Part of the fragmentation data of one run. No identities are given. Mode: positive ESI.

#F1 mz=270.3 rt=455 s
big peaks: 240.9 | mid-size peaks: 241.9, 251.0, 252.9, 253.9, 254.8 | small peaks: 134.9, 213.0, 225.0, 227.0, 238.9, 240.0, 243.0, 252.0, 255.9, 256.8

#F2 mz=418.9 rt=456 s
big peaks: 306.0, 361.0, 362.5, 400.0, 401.0, 404.0, 409.4, 410.4 | mid-size peaks: 287.0, 288.1, 305.0, 340.1, 347.9, 350.9, 355.0, 361.6, 374.0, 375.1, 390.0, 391.0, 403.2, 408.6

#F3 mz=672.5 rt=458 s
big peaks: 358.0, 611.4, 625.2, 626.2, 633.3, 641.2, 642.2 | mid-size peaks: 359.1, 457.9, 527.2, 554.0, 555.1, 556.8, 612.4, 613.4, 614.4, 627.3, 635.3, 636.2, 653.4, 654.4, 655.3

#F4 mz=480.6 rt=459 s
big peaks: 361.9, 364.6, 390.2, 422.0, 423.0, 436.1, 444.0, 451.1, 461.2, 462.1, 463.1 | mid-size peaks: 362.7, 363.7, 368.1, 381.1, 408.1, 412.9, 419.9, 439.2, 452.3, 453.1, 470.9

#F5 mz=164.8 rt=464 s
big peaks: 119.8, 120.7 | mid-size peaks: 132.8, 136.9, 145.8, 146.9, 149.8, 150.8 | small peaks: 94.8, 108.9, 118.9, 121.9, 122.9, 131.8, 134.8, 135.9

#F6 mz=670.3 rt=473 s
big peaks: 609.4, 610.4, 611.4, 631.3 | mid-size peaks: 358.1, 612.4, 625.2, 632.3, 633.3 | small peaks: 527.2, 544.3, 552.3, 553.0, 554.1, 554.8, 634.3, 652.2

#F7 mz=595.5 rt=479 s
big peaks: 482.2 | mid-size peaks: 436.3, 464.2, 483.3, 536.5, 560.2, 576.3, 577.3, 578.3 | small peaks: 321.1, 323.2, 339.2, 341.3, 476.7, 478.7, 481.3, 496.2, 551.2, 558.2, 559.1

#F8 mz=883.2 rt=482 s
big peaks: 846.3, 847.4, 863.4, 864.4, 865.4 | mid-size peaks: 498.2, 499.3, 516.3, 736.3, 764.3, 765.4, 766.4, 818.4, 819.5, 823.4, 829.4, 837.4, 838.3, 839.3, 845.3, 853.6, 855.3

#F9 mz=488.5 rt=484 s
big peaks: 400.9, 413.2, 470.3, 471.3 | mid-size peaks: 311.1, 370.8, 372.6, 403.1, 414.3, 418.5, 445.2, 452.1, 453.2, 469.3 | small peaks: 254.8, 318.1, 329.2, 417.1, 430.6, 451.2, 460.3, 472.4

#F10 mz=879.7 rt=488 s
big peaks: 765.5, 766.5, 860.5, 861.6 | mid-size peaks: 676.5, 693.5, 694.5, 719.6, 747.4, 760.5, 762.5, 764.5, 767.5, 799.4, 820.4, 834.4, 835.6, 842.5, 843.5, 848.5, 849.4, 862.7

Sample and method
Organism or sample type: Photobacterium halotolerans
MS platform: LTQ FT
Preparation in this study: Microbial colonies sampled directly with a Prosolia flow-probe liquid microjunction surface sampling; MS1 acquisition on LTQ FT.
Material: microbial culture
Method: flow-probe liquid microjunction sampling, LTQ FT, MS1
Study: 40 Microbial Strains Worldwide Real-Time Metabolomics Using Flow-Probe Raw Thermo Files
